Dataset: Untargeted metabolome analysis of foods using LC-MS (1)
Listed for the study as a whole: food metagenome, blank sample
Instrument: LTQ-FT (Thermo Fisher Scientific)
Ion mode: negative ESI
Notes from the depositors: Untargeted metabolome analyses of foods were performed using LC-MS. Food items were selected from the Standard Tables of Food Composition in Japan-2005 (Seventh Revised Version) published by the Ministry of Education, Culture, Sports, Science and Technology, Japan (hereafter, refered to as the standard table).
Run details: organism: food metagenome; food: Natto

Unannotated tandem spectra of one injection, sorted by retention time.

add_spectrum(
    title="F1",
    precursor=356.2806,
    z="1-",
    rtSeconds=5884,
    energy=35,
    mass_to_charge=[268.2926,294.3514,312.2951,326.2872],
    abundance=[989,665,10000,1199]
)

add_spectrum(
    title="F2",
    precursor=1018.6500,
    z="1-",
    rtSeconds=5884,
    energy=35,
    mass_to_charge=[452.3667,676.5631,982.6243,1000.5891],
    abundance=[692,1847,1342,10000]
)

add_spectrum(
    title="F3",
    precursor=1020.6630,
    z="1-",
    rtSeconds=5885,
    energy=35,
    mass_to_charge=[678.5781,679.6183,780.4526,781.5441,984.6050,985.6221,1002.6520,1003.6272],
    abundance=[1064,885,437,646,422,770,5024,10000]
)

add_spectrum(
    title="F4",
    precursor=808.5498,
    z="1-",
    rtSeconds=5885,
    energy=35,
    mass_to_charge=[279.2726,280.2970,546.3810],
    abundance=[10000,1483,1305]
)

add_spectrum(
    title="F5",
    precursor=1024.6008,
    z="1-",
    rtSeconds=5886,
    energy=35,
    mass_to_charge=[678.5828,682.5408,958.4915,976.6609,988.7380,1005.7970,1006.5806],
    abundance=[693,694,1011,801,964,2084,10000]
)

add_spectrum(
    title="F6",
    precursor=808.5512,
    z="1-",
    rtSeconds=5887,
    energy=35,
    mass_to_charge=[279.2552,546.4241],
    abundance=[10000,1355]
)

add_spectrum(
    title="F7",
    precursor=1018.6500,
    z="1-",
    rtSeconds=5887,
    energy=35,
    mass_to_charge=[339.2591,452.3708,676.6281,794.5642,982.5891,1000.0771,1000.6934],
    abundance=[457,507,2009,459,1285,560,10000]
)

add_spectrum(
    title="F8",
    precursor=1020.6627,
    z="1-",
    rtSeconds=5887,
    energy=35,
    mass_to_charge=[678.6492,679.6703,776.4234,780.4861,781.6163,984.6085,985.6483,1002.6675,1003.5953],
    abundance=[1236,563,501,585,471,580,483,10000,6987]
)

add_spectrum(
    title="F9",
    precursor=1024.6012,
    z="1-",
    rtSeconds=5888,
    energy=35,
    mass_to_charge=[678.5688,682.5371,958.5049,976.6135,988.7723,1005.8367,1006.5573],
    abundance=[1122,682,1063,864,1218,1868,10000]
)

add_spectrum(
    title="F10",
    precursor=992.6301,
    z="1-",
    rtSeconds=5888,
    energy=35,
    mass_to_charge=[650.5735,651.5732,652.5822,957.5940,975.5917,976.5975],
    abundance=[843,1626,574,1113,10000,2825]
)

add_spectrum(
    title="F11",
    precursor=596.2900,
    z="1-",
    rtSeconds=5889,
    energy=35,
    mass_to_charge=[241.0487,279.2782,315.1015,415.2675,416.3138],
    abundance=[3359,10000,3696,4519,643]
)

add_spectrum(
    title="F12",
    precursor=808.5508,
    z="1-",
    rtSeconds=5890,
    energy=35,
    mass_to_charge=[279.2576,546.4047],
    abundance=[10000,1699]
)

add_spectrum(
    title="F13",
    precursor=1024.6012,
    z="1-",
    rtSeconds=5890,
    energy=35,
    mass_to_charge=[678.5667,682.4233,958.6511,976.5789,988.5905,1006.4858],
    abundance=[1030,667,937,1060,1271,10000]
)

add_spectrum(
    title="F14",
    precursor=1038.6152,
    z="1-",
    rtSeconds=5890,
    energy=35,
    mass_to_charge=[452.3322,678.5676,1002.6323,1019.8771,1020.6296],
    abundance=[461,1500,1240,3315,10000]
)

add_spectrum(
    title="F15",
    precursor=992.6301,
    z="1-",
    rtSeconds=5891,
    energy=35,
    mass_to_charge=[650.5648,651.5811,652.5476,957.6431,958.6346,975.6469,976.5916],
    abundance=[833,1617,533,1078,410,10000,2969]
)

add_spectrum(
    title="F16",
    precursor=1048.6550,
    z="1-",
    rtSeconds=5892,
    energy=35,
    mass_to_charge=[452.4119,777.5916,794.5660,795.5245,796.5354,812.6528,813.5316,814.6177,1031.6327,1032.6782],
    abundance=[757,803,3142,8804,2007,2126,4590,1107,10000,5615]
)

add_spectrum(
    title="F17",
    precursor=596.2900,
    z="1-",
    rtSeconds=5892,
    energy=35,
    mass_to_charge=[223.0620,241.0222,279.2846,315.1520,415.2311,416.2860],
    abundance=[424,3257,10000,3967,4619,870]
)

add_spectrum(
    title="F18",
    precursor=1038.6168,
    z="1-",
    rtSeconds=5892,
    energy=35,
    mass_to_charge=[678.5374,1002.7135,1020.4922],
    abundance=[1305,986,10000]
)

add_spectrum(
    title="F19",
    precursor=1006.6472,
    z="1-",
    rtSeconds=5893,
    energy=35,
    mass_to_charge=[664.5071,970.5680,987.9658,988.6173],
    abundance=[2008,1583,890,10000]
)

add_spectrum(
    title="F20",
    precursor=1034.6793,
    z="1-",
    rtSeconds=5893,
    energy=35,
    mass_to_charge=[692.5602,794.5013,998.7249,1016.6086],
    abundance=[1041,803,2015,10000]
)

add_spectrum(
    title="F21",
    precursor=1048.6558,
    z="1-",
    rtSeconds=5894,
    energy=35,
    mass_to_charge=[452.3882,794.5430,795.5496,796.5333,812.6176,813.5779,814.5427,1014.6871,1031.6049,1032.5859],
    abundance=[919,3406,9609,4397,2192,4463,1986,955,8169,10000]
)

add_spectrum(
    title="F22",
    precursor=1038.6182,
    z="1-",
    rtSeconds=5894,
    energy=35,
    mass_to_charge=[678.5571,1002.6353,1020.5449],
    abundance=[1411,922,10000]
)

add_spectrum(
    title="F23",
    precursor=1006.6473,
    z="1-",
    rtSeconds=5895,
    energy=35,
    mass_to_charge=[664.5186,970.5911,988.6074],
    abundance=[2046,1403,10000]
)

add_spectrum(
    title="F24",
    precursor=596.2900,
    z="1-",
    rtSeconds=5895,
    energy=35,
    mass_to_charge=[241.0306,279.2775,315.1365,316.1757,415.2799,416.2772],
    abundance=[4333,10000,4377,446,5479,717]
)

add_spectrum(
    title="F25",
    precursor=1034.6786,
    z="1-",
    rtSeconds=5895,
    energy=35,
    mass_to_charge=[339.2775,692.5559,794.4546,998.5950,1016.5992],
    abundance=[421,1003,584,1882,10000]
)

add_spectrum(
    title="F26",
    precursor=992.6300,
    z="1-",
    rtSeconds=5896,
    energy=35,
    mass_to_charge=[339.3464,438.4133,650.5482,651.5546,956.6362,957.7302,974.6245,975.6285],
    abundance=[404,484,2656,1135,1013,629,10000,4973]
)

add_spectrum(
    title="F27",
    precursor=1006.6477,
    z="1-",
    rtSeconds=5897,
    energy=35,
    mass_to_charge=[664.5305,970.5829,988.6008],
    abundance=[1976,1493,10000]
)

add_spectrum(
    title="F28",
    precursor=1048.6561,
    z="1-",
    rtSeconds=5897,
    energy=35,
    mass_to_charge=[452.3841,777.5450,794.5677,795.5458,796.6140,812.5651,813.5527,814.5321,1031.6112,1032.5874],
    abundance=[616,856,3376,9478,2361,1909,4810,1251,10000,5127]
)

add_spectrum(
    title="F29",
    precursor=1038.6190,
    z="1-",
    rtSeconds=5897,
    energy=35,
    mass_to_charge=[339.2896,452.4496,678.5800,679.5591,1002.6052,1003.7168,1020.6022,1021.5935],
    abundance=[429,471,1776,1141,1053,1142,9976,10000]
)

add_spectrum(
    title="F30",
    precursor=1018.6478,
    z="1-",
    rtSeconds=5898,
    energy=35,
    mass_to_charge=[339.3091,452.4143,676.5645,677.5849,982.5898,983.6656,1000.5962,1001.6008],
    abundance=[586,615,1860,1215,1075,1178,8750,10000]
)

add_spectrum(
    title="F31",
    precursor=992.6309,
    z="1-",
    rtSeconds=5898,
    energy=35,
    mass_to_charge=[339.2761,438.3404,650.5457,651.5458,956.6882,957.7247,974.6053,975.6331],
    abundance=[403,504,2749,1068,983,630,10000,4651]
)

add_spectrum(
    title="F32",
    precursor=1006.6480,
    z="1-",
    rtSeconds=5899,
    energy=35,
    mass_to_charge=[339.2810,452.4233,664.5375,665.5535,970.6311,971.5933,988.6716,989.5955],
    abundance=[580,515,2238,1198,1178,1032,10000,6172]
)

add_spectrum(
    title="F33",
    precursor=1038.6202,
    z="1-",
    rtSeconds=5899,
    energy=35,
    mass_to_charge=[339.2231,452.3705,678.5535,679.5687,1002.6489,1003.6573,1020.6033,1021.5684],
    abundance=[533,556,1637,858,1172,840,10000,8726]
)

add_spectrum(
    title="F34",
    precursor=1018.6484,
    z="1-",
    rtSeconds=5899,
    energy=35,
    mass_to_charge=[339.3120,452.3959,676.5940,677.6592,982.6581,983.6776,1000.6646,1001.6023],
    abundance=[607,640,2213,1342,1305,1368,10000,9766]
)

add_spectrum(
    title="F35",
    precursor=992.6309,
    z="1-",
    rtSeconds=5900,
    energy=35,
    mass_to_charge=[650.5702,651.5449,652.5918,957.6274,975.6178,976.6072],
    abundance=[856,1805,497,1039,10000,2778]
)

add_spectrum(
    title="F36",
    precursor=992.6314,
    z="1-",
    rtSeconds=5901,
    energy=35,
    mass_to_charge=[438.4092,650.5461,956.6000,974.5809],
    abundance=[485,2595,1198,10000]
)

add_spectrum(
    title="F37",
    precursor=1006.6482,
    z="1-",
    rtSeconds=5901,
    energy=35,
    mass_to_charge=[339.3018,452.3761,664.5496,665.5258,970.6571,971.6422,988.6418,989.6443],
    abundance=[647,696,2261,1621,1240,1367,10000,9604]
)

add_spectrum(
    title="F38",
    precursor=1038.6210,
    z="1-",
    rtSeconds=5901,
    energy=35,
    mass_to_charge=[339.2439,452.4127,678.6123,679.5664,1002.6071,1003.7051,1020.6506,1021.5708],
    abundance=[416,474,1669,853,1119,762,10000,7686]
)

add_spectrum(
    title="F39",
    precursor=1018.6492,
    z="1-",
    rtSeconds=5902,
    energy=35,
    mass_to_charge=[339.2675,452.3824,676.5491,677.6429,982.6613,983.6425,1000.6292,1001.6030],
    abundance=[671,663,2133,1243,1132,1301,10000,9019]
)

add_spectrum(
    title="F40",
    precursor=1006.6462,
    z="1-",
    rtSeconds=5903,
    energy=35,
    mass_to_charge=[339.3017,452.4290,664.5471,665.4965,970.6504,971.7076,988.6370,989.6157],
    abundance=[569,612,2179,1268,1193,1148,10000,7432]
)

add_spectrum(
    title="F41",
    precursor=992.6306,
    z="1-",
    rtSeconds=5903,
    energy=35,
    mass_to_charge=[438.3928,650.5166,956.6281,974.5754],
    abundance=[431,2206,1116,10000]
)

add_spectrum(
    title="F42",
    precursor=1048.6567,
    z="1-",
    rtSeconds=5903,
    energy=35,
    mass_to_charge=[452.3712,470.4575,706.6675,776.5052,794.5245,804.4053,812.5255,1012.6851,1030.6733],
    abundance=[734,440,465,1202,10000,430,4954,496,8408]
)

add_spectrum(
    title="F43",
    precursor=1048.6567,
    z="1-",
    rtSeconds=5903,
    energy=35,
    mass_to_charge=[452.3712,470.3475,776.4856,777.5764,794.5341,795.5111,812.5162,813.5510,1030.6617,1031.6748],
    abundance=[760,509,976,704,10000,6318,5635,3447,6553,7598]
)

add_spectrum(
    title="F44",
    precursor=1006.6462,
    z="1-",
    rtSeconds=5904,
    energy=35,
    mass_to_charge=[664.6017,665.5679,666.5597,971.5759,972.6465,989.6353,990.6823],
    abundance=[833,1544,823,1309,884,10000,6440]
)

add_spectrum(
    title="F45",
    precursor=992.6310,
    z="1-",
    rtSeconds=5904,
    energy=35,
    mass_to_charge=[650.5695,956.6975,974.5511],
    abundance=[2246,1106,10000]
)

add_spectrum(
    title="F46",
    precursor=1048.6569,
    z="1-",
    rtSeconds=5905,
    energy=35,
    mass_to_charge=[452.4412,706.5201,776.5980,794.5410,804.4250,812.5272,1030.6169],
    abundance=[695,499,961,10000,425,4626,7676]
)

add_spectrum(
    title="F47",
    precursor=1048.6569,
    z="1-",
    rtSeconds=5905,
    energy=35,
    mass_to_charge=[452.3977,706.5619,776.5394,777.6058,794.5509,795.5277,812.5211,813.6101,1030.6115,1031.5944],
    abundance=[794,634,1058,566,10000,5410,5439,2632,7202,6060]
)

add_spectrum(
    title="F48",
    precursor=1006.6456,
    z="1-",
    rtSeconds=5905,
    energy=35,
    mass_to_charge=[664.5645,665.5625,666.5873,971.6917,972.7301,989.6268,990.6049],
    abundance=[857,1954,871,1251,986,10000,7705]
)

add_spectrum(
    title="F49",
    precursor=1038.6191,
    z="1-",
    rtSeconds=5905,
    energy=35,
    mass_to_charge=[678.5821,679.5840,1003.6873,1004.6377,1021.6333,1022.5741],
    abundance=[674,1099,903,641,10000,5190]
)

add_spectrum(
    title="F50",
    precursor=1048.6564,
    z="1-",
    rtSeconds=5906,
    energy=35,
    mass_to_charge=[452.4382,706.5504,776.4614,794.5006,812.5297,1012.6667,1030.5771],
    abundance=[626,621,975,10000,4836,448,8179]
)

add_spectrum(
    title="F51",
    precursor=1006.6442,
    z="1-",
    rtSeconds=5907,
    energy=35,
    mass_to_charge=[339.2772,664.5631,665.5927,666.5372,971.5925,972.6449,989.6211,990.6067],
    abundance=[426,853,1335,1084,1010,1760,7646,10000]
)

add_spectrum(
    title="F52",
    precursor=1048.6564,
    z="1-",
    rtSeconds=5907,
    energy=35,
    mass_to_charge=[452.4639,706.5482,776.5422,777.5168,794.5381,795.5410,812.5353,813.5243,1030.6228,1031.6853],
    abundance=[812,630,1046,692,10000,7168,5947,3628,7212,8716]
)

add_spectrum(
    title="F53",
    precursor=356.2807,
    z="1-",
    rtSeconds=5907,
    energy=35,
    mass_to_charge=[282.3278,326.3146],
    abundance=[938,10000]
)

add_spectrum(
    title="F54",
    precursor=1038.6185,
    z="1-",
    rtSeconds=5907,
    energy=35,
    mass_to_charge=[678.5709,679.5983,1003.6975,1004.7379,1021.6016,1022.5559],
    abundance=[643,1176,1122,568,10000,5176]
)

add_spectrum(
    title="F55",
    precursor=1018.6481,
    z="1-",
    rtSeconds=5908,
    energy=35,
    mass_to_charge=[452.4279,676.6317,982.6023,1000.5988],
    abundance=[456,1779,1362,10000]
)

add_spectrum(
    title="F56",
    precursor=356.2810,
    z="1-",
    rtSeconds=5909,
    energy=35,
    mass_to_charge=[294.3250,326.3120],
    abundance=[825,10000]
)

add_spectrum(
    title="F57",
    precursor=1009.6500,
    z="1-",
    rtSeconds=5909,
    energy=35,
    mass_to_charge=[665.6176,666.5598,667.5457,972.6162,973.6499,990.0657,990.6833,991.7020],
    abundance=[1108,1328,837,1274,1201,854,10000,7759]
)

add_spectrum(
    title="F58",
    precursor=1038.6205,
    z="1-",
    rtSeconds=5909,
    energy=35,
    mass_to_charge=[678.5783,679.5795,1003.5942,1004.6812,1021.6021,1022.5598],
    abundance=[673,948,1143,509,10000,5239]
)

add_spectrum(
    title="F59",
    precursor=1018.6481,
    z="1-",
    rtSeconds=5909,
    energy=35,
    mass_to_charge=[339.2664,676.7062,677.5931,678.5638,983.5720,984.5610,1001.5990,1002.6277],
    abundance=[435,454,1277,829,796,1439,5352,10000]
)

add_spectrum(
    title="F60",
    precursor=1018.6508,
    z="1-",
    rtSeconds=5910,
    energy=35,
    mass_to_charge=[339.3121,452.5009,676.6002,982.6001,1000.5919],
    abundance=[421,528,1886,1294,10000]
)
